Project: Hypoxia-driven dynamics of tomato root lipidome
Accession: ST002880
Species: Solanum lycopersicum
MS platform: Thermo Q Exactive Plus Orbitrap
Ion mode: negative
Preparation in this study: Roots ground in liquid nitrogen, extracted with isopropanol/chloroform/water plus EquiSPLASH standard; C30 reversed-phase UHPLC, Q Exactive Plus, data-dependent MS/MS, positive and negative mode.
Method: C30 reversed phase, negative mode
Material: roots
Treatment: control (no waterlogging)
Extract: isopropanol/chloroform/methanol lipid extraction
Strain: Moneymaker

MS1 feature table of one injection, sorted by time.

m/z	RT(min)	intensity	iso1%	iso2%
117.918	5.99	4.1e5	-	-
130.928	5.99	2.4e5	-	-
112.980	6.00	1.1e5	-	-
115.915	6.00	1.1e5	-	-
115.879	6.00	1.0e5	-	-
115.916	6.00	8.7e4	-	-
144.917	6.00	8.2e4	-	-
117.935	6.03	6.2e5	-	-
117.918	6.04	4.5e5	-	-
115.879	6.04	9.8e4	-	-
144.866	6.04	8.4e4	-	-
118.931	6.05	6.8e4	-	-
131.914	6.06	2.5e5	-	-
121.028	6.10	1.4e5	-	-
112.980	6.10	1.0e5	-	-
112.945	6.12	1.2e5	-	-
158.910	6.12	7.4e4	-	-
384.161	6.12	9.2e4	25	-
112.988	6.13	1.2e5	-	-
226.978	6.14	4.9e5	5	-
160.973	6.14	4.1e5	-	-
113.023	6.14	1.7e5	-	-
514.133	6.14	1.7e5	43	-
160.978	6.14	1.5e5	-	-
121.028	6.14	1.5e5	-	-
158.968	6.14	9.0e4	-	-
115.915	6.14	8.3e4	-	-
113.988	6.14	4.3e5	-	-
159.978	6.14	4.3e5	-	-
134.894	6.14	3.5e5	-	-
356.160	6.14	1.3e5	24	-
112.980	6.14	1.3e5	-	-
248.960	6.14	1.0e5	-	-
159.039	6.14	8.9e4	-	-
255.233	6.14	8.5e4	-	-
113.023	6.17	1.5e5	-	-
112.987	6.17	9.5e4	-	-
117.935	6.18	5.8e5	-	-
100.925	6.21	2.9e5	-	-
115.915	6.21	1.1e5	-	-
112.946	6.21	1.0e5	-	-
115.880	6.23	1.0e5	-	-
131.914	6.24	2.9e5	-	-
142.928	6.25	6.2e5	-	-
144.916	6.26	1.0e5	-	-
117.918	6.27	4.2e5	-	-
144.978	6.27	8.4e4	-	-
148.938	6.27	7.7e4	-	-
113.925	6.29	6.2e5	-	-
117.935	6.31	6.1e5	-	-
144.867	6.31	8.1e4	-	-
117.935	6.32	6.5e5	-	-
131.914	6.32	2.9e5	-	-
418.876	6.32	8.3e4	-	-
113.925	6.33	6.8e5	-	-
117.918	6.33	3.9e5	-	-
100.925	6.33	3.7e5	-	-
113.023	6.33	1.0e5	-	-
144.978	6.33	8.3e4	-	-
115.879	6.35	1.0e5	-	-
117.918	6.37	4.1e5	-	-
100.924	6.37	3.6e5	-	-
115.959	6.37	1.0e5	-	-
118.931	6.37	7.3e4	-	-
131.914	6.39	2.6e5	-	-
112.980	6.39	6.9e4	-	-
426.172	6.45	6.4e5	26	-
381.174	6.45	2.8e5	22	-
540.149	6.45	1.1e5	41	-
112.980	6.45	7.6e4	-	-
115.959	6.46	1.1e5	-	-
115.915	6.46	1.0e5	-	-
144.978	6.46	8.4e4	-	-
131.914	6.47	2.7e5	-	-
144.979	6.50	8.4e4	-	-
113.925	6.52	6.8e5	-	-
134.893	6.52	5.0e5	-	-
115.879	6.52	9.6e4	-	-
293.870	6.52	7.8e4	-	-
144.917	6.53	9.3e4	-	-
144.865	6.53	8.4e4	-	-
100.925	6.54	3.7e5	-	-
173.925	6.54	3.1e5	-	-
131.914	6.54	2.9e5	-	-
301.904	6.54	8.4e4	-	-
113.925	6.55	6.9e5	-	-
117.918	6.55	4.3e5	-	-
417.876	6.55	2.2e5	-	-
213.918	6.55	1.1e5	-	-
113.023	6.57	9.7e4	-	-
117.935	6.59	6.8e5	-	-
117.918	6.59	4.1e5	-	-
115.880	6.59	8.5e4	-	-
257.909	6.60	3.0e5	-	-
101.940	6.60	1.8e5	-	-
134.921	6.60	1.3e5	-	-
371.886	6.60	7.4e4	34	-
128.927	6.60	7.0e4	-	-
115.960	6.61	1.0e5	-	-
144.978	6.61	9.0e4	-	-
244.849	6.61	8.6e4	-	-
179.891	6.62	7.2e4	-	-
508.341	6.64	3.0e5	32	7
115.915	6.64	1.1e5	-	-
131.914	6.66	2.6e5	-	-
100.924	6.67	3.4e5	-	-
119.923	6.67	9.0e4	-	-
117.918	6.68	4.2e5	-	-
115.915	6.68	1.2e5	-	-
144.916	6.68	1.1e5	-	-
112.980	6.68	7.5e4	-	-
117.918	6.72	4.1e5	-	-
112.946	6.72	8.1e4	-	-
130.928	6.73	2.4e5	-	-
115.880	6.73	1.1e5	-	-
414.172	6.74	2.1e5	-	-
148.938	6.74	7.0e4	-	-
113.023	6.76	1.2e5	-	-
115.959	6.76	1.1e5	-	-
144.978	6.76	9.2e4	13	-
117.918	6.77	4.4e5	-	-
101.932	6.77	4.2e5	-	-
113.023	6.80	1.3e5	-	-
112.981	6.80	8.8e4	-	-
112.980	6.80	8.6e4	-	-
100.925	6.81	3.8e5	-	-
131.914	6.81	3.0e5	-	-
101.940	6.81	1.6e5	-	-
149.936	6.82	6.5e5	4	-
134.893	6.82	5.6e5	-	-
144.867	6.82	9.0e4	-	-
115.915	6.85	1.0e5	-	-
115.879	6.86	1.1e5	-	-
144.865	6.86	8.2e4	-	-
113.925	6.87	6.7e5	-	-
117.918	6.87	4.1e5	-	-
144.980	6.88	7.3e4	-	-
113.023	6.89	1.3e5	-	-
115.960	6.89	1.0e5	-	-
112.980	6.90	7.3e4	-	-
369.174	6.91	9.8e4	-	-
117.918	6.92	4.6e5	-	-
309.207	6.93	1.5e5	-	-
465.304	6.93	1.1e5	27	-
113.023	6.95	1.2e5	-	-
115.960	6.95	1.2e5	-	-
158.968	6.97	6.9e4	-	-
117.918	6.98	4.7e5	-	-
226.978	6.98	3.3e5	5	-
134.921	6.98	1.5e5	-	-
112.945	6.98	1.1e5	-	-
112.980	6.98	1.0e5	-	-
131.914	7.00	2.9e5	-	-
112.946	7.00	8.8e4	-	-
115.880	7.01	1.1e5	-	-
117.918	7.02	4.7e5	-	-
115.915	7.02	1.2e5	-	-
131.914	7.06	3.0e5	-	-
117.918	7.08	4.6e5	-	-
100.925	7.08	3.7e5	-	-
144.867	7.11	8.7e4	-	-
142.928	7.17	6.4e5	-	-
562.383	7.17	9.5e4	-	-
112.945	7.18	7.0e4	-	-
117.918	7.19	4.3e5	-	-
561.380	7.19	2.2e5	-	-
117.935	7.20	6.5e5	-	-
113.023	7.20	1.0e5	-	-
115.960	7.20	1.0e5	-	-
144.979	7.20	8.4e4	-	-
134.893	7.24	5.3e5	-	-
117.918	7.24	3.7e5	-	-
112.946	7.24	7.4e4	-	-
117.918	7.28	3.9e5	-	-
131.914	7.28	2.8e5	-	-
115.878	7.28	9.3e4	-	-
100.925	7.31	3.7e5	-	-
115.916	7.31	1.2e5	-	-
136.890	7.32	1.9e5	-	-
117.918	7.35	4.9e5	-	-
115.880	7.35	1.3e5	-	-
144.867	7.35	1.0e5	-	-
112.946	7.35	7.7e4	-	-
134.893	7.36	5.6e5	-	-
130.928	7.36	3.1e5	-	-
187.926	7.36	8.1e4	-	-
115.915	7.37	1.3e5	-	-
144.865	7.37	9.7e4	14	-
115.960	7.39	1.2e5	-	-
113.023	7.39	9.0e4	-	-
144.978	7.39	8.8e4	-	-
117.918	7.40	4.6e5	-	-
114.933	7.40	4.4e5	-	-
134.894	7.40	4.4e5	-	-
115.915	7.42	1.2e5	-	-
102.931	7.42	1.2e5	-	-
101.932	7.43	4.8e5	-	-
148.938	7.43	7.1e4	-	-
113.023	7.45	1.0e5	-	-
100.925	7.47	3.7e5	-	-
